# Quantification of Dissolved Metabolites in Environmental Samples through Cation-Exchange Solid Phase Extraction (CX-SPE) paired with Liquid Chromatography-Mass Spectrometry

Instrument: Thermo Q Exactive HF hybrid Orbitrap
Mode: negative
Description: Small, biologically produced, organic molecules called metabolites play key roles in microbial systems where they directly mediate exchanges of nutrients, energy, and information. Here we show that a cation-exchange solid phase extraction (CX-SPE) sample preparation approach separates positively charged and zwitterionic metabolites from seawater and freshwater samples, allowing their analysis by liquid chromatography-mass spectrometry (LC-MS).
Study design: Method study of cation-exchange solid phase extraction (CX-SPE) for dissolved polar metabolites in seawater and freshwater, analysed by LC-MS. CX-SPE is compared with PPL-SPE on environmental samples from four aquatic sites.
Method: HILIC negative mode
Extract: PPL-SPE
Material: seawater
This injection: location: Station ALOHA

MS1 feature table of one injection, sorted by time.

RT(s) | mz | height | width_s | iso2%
894 | 95.951 | 1.3e5 | 16 | -
894 | 134.915 | 1.3e5 | 12 | -
894 | 196.931 | 1.1e5 | 9 | -
894 | 175.937 | 1.1e5 | 6 | -
894 | 330.893 | 8.5e4 | 13 | -
894 | 528.951 | 8.3e4 | 11 | -
894 | 648.901 | 8.1e4 | 10 | -
894 | 138.984 | 7.9e4 | 14 | -
894 | 156.926 | 5.9e4 | 5 | -
894 | 387.094 | 5.4e4 | 12 | -
894 | 152.917 | 5.3e4 | 11 | -
894 | 176.916 | 4.1e4 | 9 | -
895 | 136.939 | 1.7e5 | 10 | -
895 | 253.915 | 1.3e5 | 11 | -
895 | 308.049 | 1.3e5 | 15 | -
895 | 231.051 | 6.3e4 | 24 | -
895 | 612.829 | 5.6e4 | 12 | -
895 | 301.057 | 4.9e4 | 14 | -
895 | 374.900 | 4.4e4 | 8 | -
895 | 342.083 | 4.3e4 | 18 | -
895 | 345.083 | 4.2e4 | 16 | -
896 | 348.904 | 9.0e4 | 12 | -
896 | 61.027 | 7.9e4 | 15 | -
896 | 61.036 | 7.8e4 | 14 | -
896 | 383.099 | 7.0e4 | 18 | -
896 | 371.099 | 6.8e4 | 16 | -
896 | 478.791 | 6.6e4 | 16 | -
896 | 329.089 | 6.3e4 | 22 | -
896 | 271.925 | 5.6e4 | 9 | -
896 | 259.083 | 5.3e4 | 17 | -
896 | 296.922 | 4.9e4 | 6 | -
896 | 272.923 | 4.8e4 | 11 | -
896 | 211.912 | 4.3e4 | 13 | -
896 | 413.110 | 3.8e4 | 13 | -
896 | 338.855 | 3.7e4 | 12 | -
897 | 61.017 | 2.5e5 | 5 | -
897 | 336.859 | 2.2e5 | 15 | -
897 | 191.019 | 1.3e5 | 16 | -
897 | 492.881 | 8.8e4 | 12 | -
897 | 315.073 | 7.9e4 | 15 | -
897 | 317.089 | 6.6e4 | 15 | -
897 | 229.072 | 5.8e4 | 31 | -
897 | 275.078 | 5.1e4 | 18 | -
897 | 262.954 | 5.0e4 | 5 | -
897 | 257.067 | 4.3e4 | 22 | -
897 | 143.071 | 4.0e4 | 23 | -
897 | 425.110 | 3.9e4 | 5 | -
897 | 598.741 | 3.8e4 | 5 | -
897 | 94.996 | 3.7e4 | 11 | -
898 | 61.002 | 1.4e5 | 13 | -
898 | 125.899 | 6.9e4 | 78 | -
898 | 117.020 | 5.8e4 | 13 | -
898 | 355.104 | 5.3e4 | 19 | -
898 | 576.759 | 4.9e4 | 14 | -
898 | 301.094 | 4.4e4 | 25 | -
898 | 385.115 | 4.2e4 | 8 | -
898 | 358.842 | 1.4e5 | 10 | -
898 | 139.006 | 8.0e4 | 6 | -
898 | 380.824 | 6.7e4 | 18 | -
898 | 402.805 | 4.5e4 | 14 | -
898 | 125.071 | 3.9e4 | 60 | -
899 | 260.874 | 1.9e5 | 10 | -
899 | 114.935 | 9.0e4 | 10 | -
899 | 300.867 | 8.8e4 | 34 | -
899 | 257.116 | 4.3e4 | 8 | -
899 | 168.077 | 4.2e4 | 7 | -
899 | 303.073 | 4.1e4 | 10 | -
900 | 61.115 | 2.0e5 | 17 | -
900 | 211.278 | 4.4e4 | 24 | -
900 | 366.838 | 4.2e4 | 8 | -
901 | 205.073 | 6.7e4 | 11 | -
901 | 158.055 | 4.5e4 | 11 | -
901 | 97.003 | 3.8e4 | 22 | -
902 | 224.906 | 2.0e5 | 43 | -
903 | 136.941 | 4.7e4 | 16 | -
904 | 264.899 | 1.2e5 | 84 | -
905 | 210.932 | 6.4e4 | 33 | -
906 | 114.935 | 1.0e5 | 18 | -
906 | 330.871 | 6.5e4 | 35 | -
906 | 134.864 | 5.0e4 | 21 | -
907 | 208.934 | 1.5e5 | 48 | -
907 | 232.925 | 1.3e5 | 60 | -
907 | 239.140 | 4.2e4 | 32 | -
908 | 286.913 | 5.6e4 | 40 | -
912 | 173.957 | 1.3e5 | 80 | -
912 | 132.867 | 6.6e4 | 59 | -
912 | 272.019 | 4.2e4 | 41 | -
912 | 197.083 | 4.1e4 | 25 | -
913 | 235.954 | 7.3e4 | 24 | -
914 | 174.954 | 8.6e4 | 66 | -
914 | 61.002 | 6.6e4 | 6 | -
914 | 155.946 | 6.3e4 | 66 | -
917 | 169.098 | 1.1e5 | 314 | -
917 | 370.864 | 4.0e4 | 43 | -
922 | 139.006 | 9.0e4 | 22 | -
927 | 145.983 | 4.0e4 | 125 | -
928 | 146.035 | 1.4e5 | 53 | -
928 | 143.035 | 6.5e4 | 5 | -
928 | 237.090 | 6.3e4 | 19 | -
928 | 117.020 | 5.0e4 | 12 | -
928 | 93.020 | 4.9e4 | 14 | -
928 | 170.047 | 4.5e4 | 14 | -
928 | 187.081 | 4.0e4 | 39 | -
929 | 94.004 | 9.1e4 | 6 | -
929 | 119.035 | 4.9e4 | 18 | -
929 | 96.019 | 3.8e4 | 17 | -
930 | 61.027 | 7.6e4 | 24 | -
930 | 61.036 | 6.7e4 | 24 | -
930 | 227.397 | 3.8e4 | 18 | -
931 | 189.040 | 1.1e5 | 13 | -
932 | 114.935 | 8.5e4 | 16 | -
932 | 242.176 | 5.7e4 | 48 | -
932 | 215.057 | 5.0e4 | 13 | -
933 | 61.017 | 1.7e5 | 6 | -
934 | 137.940 | 2.1e5 | 103 | -
937 | 206.047 | 6.2e4 | 97 | -
938 | 109.941 | 5.5e4 | 59 | -
939 | 212.016 | 4.5e4 | 15 | -
942 | 236.871 | 4.7e4 | 27 | -
943 | 114.935 | 9.6e4 | 9 | -
943 | 158.892 | 4.6e4 | 24 | -
944 | 238.870 | 7.5e4 | 24 | -
944 | 117.020 | 5.7e4 | 12 | -
944 | 239.872 | 4.8e4 | 20 | -
945 | 175.024 | 1.7e5 | 13 | -
945 | 240.871 | 1.3e5 | 24 | -
945 | 159.893 | 8.5e4 | 23 | -
945 | 161.893 | 6.0e4 | 19 | -
945 | 148.113 | 4.6e4 | 81 | -
945 | 139.975 | 4.5e4 | 54 | -
945 | 297.154 | 4.2e4 | 26 | -
945 | 192.089 | 3.9e4 | 13 | -
946 | 162.893 | 1.2e5 | 23 | -
946 | 160.892 | 7.3e4 | 27 | -
946 | 164.895 | 5.0e4 | 20 | -
946 | 242.873 | 4.8e4 | 23 | -
946 | 252.101 | 4.1e4 | 16 | -
946 | 164.035 | 3.7e4 | 35 | -
947 | 61.017 | 1.3e5 | 11 | -
949 | 61.017 | 1.9e5 | 10 | -
949 | 114.935 | 9.0e4 | 7 | -
949 | 318.849 | 3.8e4 | 14 | -
950 | 156.894 | 8.0e4 | 24 | -
950 | 237.871 | 7.1e4 | 25 | -
951 | 234.872 | 6.6e4 | 19 | -
952 | 141.000 | 1.1e5 | 45 | -
953 | 61.008 | 3.8e4 | 13 | -
955 | 61.998 | 7.2e4 | 34 | -
955 | 272.019 | 4.0e4 | 63 | -
960 | 61.027 | 7.7e4 | 35 | -
960 | 138.940 | 4.0e4 | 49 | -
962 | 113.023 | 3.8e4 | 52 | -
963 | 214.082 | 1.5e5 | 9 | -
963 | 139.014 | 3.7e4 | 23 | -
965 | 61.036 | 6.4e4 | 33 | -
966 | 310.878 | 4.0e4 | 42 | -
968 | 61.017 | 1.2e5 | 4 | -
968 | 161.009 | 5.4e4 | 14 | -
968 | 156.041 | 3.7e4 | 37 | -
970 | 99.925 | 1.3e5 | 34 | -
970 | 212.133 | 5.7e4 | 34 | -
971 | 272.884 | 2.5e5 | 25 | -
971 | 114.933 | 1.5e5 | 24 | -
971 | 192.911 | 8.1e4 | 31 | -
971 | 118.926 | 7.5e4 | 29 | -
971 | 143.915 | 4.5e4 | 26 | -
971 | 206.163 | 3.9e4 | 35 | -
972 | 61.027 | 5.9e4 | 29 | -
972 | 135.894 | 4.2e4 | 22 | -
972 | 234.100 | 3.7e4 | 38 | -
973 | 212.018 | 5.4e4 | 20 | -
974 | 136.891 | 1.0e5 | 22 | -
974 | 251.106 | 5.0e4 | 24 | -
975 | 196.903 | 5.9e4 | 27 | -
975 | 186.067 | 4.3e4 | 18 | -
977 | 273.884 | 4.9e4 | 26 | -
977 | 131.043 | 4.6e4 | 19 | -
978 | 108.039 | 1.3e5 | 38 | -
978 | 137.046 | 7.0e4 | 30 | -
978 | 244.084 | 4.5e4 | 16 | -
978 | 119.048 | 4.5e4 | 14 | -
978 | 152.082 | 4.3e4 | 25 | -
978 | 144.020 | 4.0e4 | 20 | -
978 | 107.060 | 3.8e4 | 51 | -
979 | 212.134 | 5.2e4 | 11 | -
981 | 158.055 | 5.0e4 | 16 | -
981 | 146.046 | 4.8e4 | 11 | -
981 | 336.328 | 3.7e4 | 82 | -
982 | 117.020 | 5.0e4 | 17 | -
983 | 61.011 | 5.0e4 | 18 | -
983 | 227.393 | 4.8e4 | 37 | -
985 | 136.942 | 8.9e4 | 46 | -
985 | 212.131 | 4.8e4 | 19 | -
985 | 227.093 | 3.7e4 | 12 | -
986 | 125.071 | 3.8e4 | 38 | -
987 | 187.073 | 3.8e4 | 34 | -
990 | 136.942 | 6.7e4 | 20 | -
992 | 254.031 | 5.8e4 | 10 | -
995 | 125.899 | 5.2e4 | 42 | -
999 | 61.027 | 5.1e4 | 21 | -
